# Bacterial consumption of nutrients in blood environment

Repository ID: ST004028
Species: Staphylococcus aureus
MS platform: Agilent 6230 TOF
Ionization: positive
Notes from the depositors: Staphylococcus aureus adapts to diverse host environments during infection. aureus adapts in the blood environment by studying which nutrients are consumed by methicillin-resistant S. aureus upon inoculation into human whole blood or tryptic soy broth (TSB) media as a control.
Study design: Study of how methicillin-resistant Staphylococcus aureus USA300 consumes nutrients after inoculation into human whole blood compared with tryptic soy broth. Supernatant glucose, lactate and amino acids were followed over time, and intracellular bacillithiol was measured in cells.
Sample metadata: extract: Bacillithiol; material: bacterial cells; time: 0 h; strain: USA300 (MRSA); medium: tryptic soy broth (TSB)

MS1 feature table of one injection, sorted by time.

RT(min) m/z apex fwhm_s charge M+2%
12.18 250.182 2.1e4 58 - -
12.18 221.122 1.3e4 51 - -
12.18 71.049 1.3e4 8 - -
12.18 195.123 1.2e4 101 - -
12.18 339.202 8.5e3 7 - -
12.18 337.290 8.4e3 5 - -
12.20 162.145 1.4e4 99 - -
12.20 237.118 8.2e3 5 - -
12.20 228.197 7.2e3 56 - -
12.21 103.128 1.8e4 157 - -
12.21 253.116 1.5e4 9 - -
12.21 281.171 9.9e3 9 - -
12.21 174.079 9.6e3 7 - -
12.21 178.669 7.5e3 5 - -
12.23 356.330 3.0e4 11 - -
12.23 116.015 1.8e4 9 - -
12.23 82.504 9.1e3 8 - -
12.23 73.989 8.0e3 7 - -
12.23 280.180 7.6e3 12 - -
12.25 109.523 3.5e4 9 - -
12.25 93.504 3.5e4 8 - -
12.25 141.960 2.8e4 10 - -
12.25 192.980 2.5e4 8 - -
12.25 68.996 2.1e4 12 - -
12.25 94.502 2.0e4 8 - -
12.25 89.009 2.0e4 10 - -
12.25 118.031 2.0e4 9 - -
12.25 149.954 1.8e4 7 - -
12.25 207.997 1.7e4 6 - -
12.25 194.983 1.6e4 8 - -
12.25 72.991 1.5e4 9 - -
12.25 95.502 1.5e4 7 - -
12.25 182.135 1.4e4 19 - -
12.25 131.962 1.1e4 11 - -
12.25 53.016 1.0e4 15 - -
12.25 482.278 8.1e3 69 - -
12.26 76.028 3.0e4 17 - -
12.26 74.528 2.7e4 16 - -
12.26 74.032 2.5e4 18 - -
12.26 76.528 2.3e4 17 - -
